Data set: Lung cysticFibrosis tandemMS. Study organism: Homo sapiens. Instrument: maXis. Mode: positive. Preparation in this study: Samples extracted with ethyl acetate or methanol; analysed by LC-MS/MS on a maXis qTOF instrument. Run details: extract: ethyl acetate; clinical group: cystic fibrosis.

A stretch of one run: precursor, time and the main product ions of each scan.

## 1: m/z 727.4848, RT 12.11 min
strong (>30%): 686.444 723.515 725.551 589.480 179.039 594.406 256.972 704.501 149.131 693.408 677.082 343.104 127.156 165.098 490.703 529.455 682.492 393.118 724.635 420.880 657.583 186.100

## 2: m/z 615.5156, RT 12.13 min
strong (>30%): 613.340
medium (5-30%): 595.535 357.072 612.341 613.197 512.827 229.139 214.148 594.515 227.194 382.079 275.049 613.699 347.270 434.394 197.044 226.958 275.115 402.198 452.339 341.168 355.070

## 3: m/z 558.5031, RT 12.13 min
strong (>30%): 158.962 555.442 331.753 137.837 226.953 556.839 147.005 487.960 191.025 281.300 309.803 515.335 516.334 331.058 521.323 556.434 389.076 411.274 553.128 333.117 556.338 556.582

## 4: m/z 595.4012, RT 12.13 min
strong (>30%): 337.279 593.532 313.276 551.559 170.097 178.164 560.404 592.360 523.301 266.284 321.945 554.294 522.828 156.075 189.163 593.380 243.953 287.146 495.327 239.096 347.169 402.944

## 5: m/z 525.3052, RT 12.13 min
strong (>30%): 257.096 523.287 519.762 455.246 265.133 156.078 271.146 479.376 327.405 514.662 522.276 523.251 464.316 390.070 336.006 438.246 216.923 459.318 108.080 393.318 226.164 295.219

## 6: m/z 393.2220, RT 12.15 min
strong (>30%): 391.199 263.166 358.266 290.293 380.148 312.199 365.407 207.017 375.373 219.123 256.961 233.742 161.017 197.036 129.993 377.898 134.092 390.183

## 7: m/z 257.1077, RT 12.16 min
strong (>30%): 187.056 151.051 210.126 100.862 255.190 212.204 236.739 145.045

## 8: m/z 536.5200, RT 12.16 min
strong (>30%): 518.491 262.251
medium (5-30%): 519.492 263.256 264.266 280.263 281.260 520.495 534.374 311.131 151.913 307.123 458.946 213.996 519.552 165.095 239.230 532.355 225.190 254.245 295.195 287.156

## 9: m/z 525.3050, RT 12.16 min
strong (>30%): 523.280 523.589 523.336 492.801 298.685 523.787 265.960 349.159 251.253 181.083 439.233 454.172 363.193 523.737 231.085 342.812 388.942 452.414 458.933 522.351 522.675 455.742

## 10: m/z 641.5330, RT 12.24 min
strong (>30%): 639.406
medium (5-30%): 366.376
weak (<5%): 570.317 624.680 556.203 638.083 335.260 200.126 613.562

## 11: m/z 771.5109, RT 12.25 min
strong (>30%): 226.950 362.917 769.653 634.870 198.088 769.476 579.254 642.527 296.311 339.282 763.466 768.796 761.587 353.272 498.902 705.473 275.046
medium (5-30%): 275.270 341.272 190.855 224.973 496.919

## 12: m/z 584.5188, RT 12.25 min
strong (>30%): 401.273 447.901 447.192 199.890 581.353 171.004 568.513 518.507 266.219 305.160 582.270 282.276 569.522 264.264 312.928 441.288 392.195 444.399 539.352 314.203 383.267 265.956

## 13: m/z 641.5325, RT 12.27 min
strong (>30%): 639.407
medium (5-30%): 366.375 283.264
weak (<5%): 574.409 264.272 576.475

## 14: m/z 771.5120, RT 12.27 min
strong (>30%): 498.902 146.983 337.273 226.951 184.075 158.965 227.951 430.911 612.405 767.517 767.815 769.515 115.048 634.906 722.976 551.315 132.989 566.883 599.500 134.967 186.991 358.960

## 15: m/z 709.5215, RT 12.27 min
strong (>30%): 641.513 642.511
medium (5-30%): 707.480 643.516 350.317 173.077 706.510 233.202 381.303 693.607 236.991 705.400 337.274 644.602 665.674 690.451 459.301 689.401 339.290 625.322 111.979 610.447

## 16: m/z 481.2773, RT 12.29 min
strong (>30%): 441.295 435.224 379.250 153.164 419.310 275.112 271.160 261.141 477.945 478.230 479.472 192.160 210.037 217.099 369.144 460.449 154.022 187.070 211.183 331.171 440.127 479.320

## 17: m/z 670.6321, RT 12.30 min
strong (>30%): 667.401 362.925 226.953 401.934 667.553 400.290 265.964 585.582 646.033 606.432 250.252 409.288 557.005 214.111 284.037 507.041 637.384
medium (5-30%): 227.126 469.930 491.285 283.273 303.138

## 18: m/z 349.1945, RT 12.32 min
strong (>30%): 347.131 215.995 195.915 237.901 259.885 313.921 347.172 157.051 206.894 153.132 211.125 222.075 333.164 243.829 149.870

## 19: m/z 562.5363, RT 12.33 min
strong (>30%): 264.269 544.506 545.514 265.272
medium (5-30%): 526.489 282.279 158.963 515.489 527.497 362.930 266.277 430.908 546.517 306.145 188.097 262.254 505.550 189.015 369.190 515.314 547.523 238.248

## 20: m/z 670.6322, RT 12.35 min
strong (>30%): 667.533 303.226 147.116 265.963 400.291 550.740 667.403 327.239 656.934 558.085 271.238 162.133 265.304 532.337 408.285 161.129 226.945 216.920 282.266 450.982 259.234 369.347

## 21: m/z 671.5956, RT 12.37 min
strong (>30%): 669.557 226.954 370.356 617.782 201.163 656.659
medium (5-30%): 549.783 607.437 667.525 257.219 669.409 105.072 305.237 373.384 630.736 234.967 430.920 301.228 402.282 304.240 401.287 634.810

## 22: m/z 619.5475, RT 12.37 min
strong (>30%): 339.289 601.514 616.494 137.134 602.524 338.277 148.124 148.155 617.515 111.113 277.251 419.240 215.177 510.335 573.360 337.273 340.291 158.960 359.359 323.300 264.272 264.294

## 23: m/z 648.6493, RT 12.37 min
strong (>30%): 264.268 630.617 631.621
medium (5-30%): 612.605 265.269 282.275 252.268 646.570 632.625 645.542 574.990 613.613 286.695 266.278 284.291 447.907 263.790 251.254 645.314 110.025 560.862 369.354

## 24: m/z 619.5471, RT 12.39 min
strong (>30%): 337.274 617.505 603.579 226.944 602.574 616.498 245.238 340.290 608.422 617.562 217.134 263.244 337.310 123.113 367.254 573.369 324.266 335.310 283.313 304.299 528.077 339.297

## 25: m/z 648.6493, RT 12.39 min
strong (>30%): 264.267 630.616 631.620
medium (5-30%): 252.268 265.272 632.626 282.277 253.270 645.545 283.282 646.541 612.607 309.110 181.981 335.299 296.256 645.588 318.243
weak (<5%): 193.137 137.137 108.866 182.191

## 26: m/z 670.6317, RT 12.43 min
strong (>30%): 667.407 667.527 668.541 362.929 265.963 401.983 430.927 469.929 667.824 226.946 603.971 404.080 129.980 161.134 496.453 318.283 668.410 136.044 571.680 668.283 343.241 428.213

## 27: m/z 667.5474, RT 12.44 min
strong (>30%): 362.917 663.417 665.432 427.958 645.385 339.290 143.083 167.108 311.297 369.350 609.322 459.892 664.465 129.994 347.248 284.265 189.087 329.247 443.368 498.925 665.489 394.211

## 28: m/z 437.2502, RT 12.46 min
strong (>30%): 435.220 288.879 216.923 284.020 404.248 435.289 135.006 407.957 227.126 223.132 265.052 320.861 373.269 350.302 217.108 205.119 322.345 283.102 434.344 291.180 389.214 397.254

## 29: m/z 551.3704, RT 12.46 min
strong (>30%): 481.262 199.092 318.183 147.087 289.190 461.748 149.143 298.345 226.959 193.077 375.209 232.091 276.937 332.178 483.213 158.959 214.117 364.162 261.932 281.945 490.954 166.168

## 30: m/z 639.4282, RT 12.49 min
strong (>30%): 569.312 429.363 444.305 594.467 362.922 285.954 156.075 217.101 218.922 257.082 439.158 469.228
medium (5-30%): 277.035 499.906 339.285 364.925 430.922 321.142 553.731 637.407 266.290 635.365

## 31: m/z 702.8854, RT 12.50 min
strong (>30%): 430.909 226.950
medium (5-30%): 158.961 566.885 362.920 184.077 495.257 639.398 700.634 498.897 663.507 123.081 399.317 234.189 472.543 663.465 439.212 411.180 699.400 325.118 537.194 389.264

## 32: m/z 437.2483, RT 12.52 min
strong (>30%): 435.224 183.096 357.291 420.401 265.972 435.322 143.104 371.223 435.036 128.963 175.109 231.107 329.152
medium (5-30%): 232.891 358.258 371.172 300.048 127.146 277.197 203.123 368.952

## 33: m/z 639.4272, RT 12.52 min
strong (>30%): 571.355 607.283 291.131 569.315 259.083 485.778 637.339 362.935 331.170 466.207 614.916 375.196 359.261 215.089 251.155 449.217 289.206 439.225 637.541 226.949 399.218 553.375
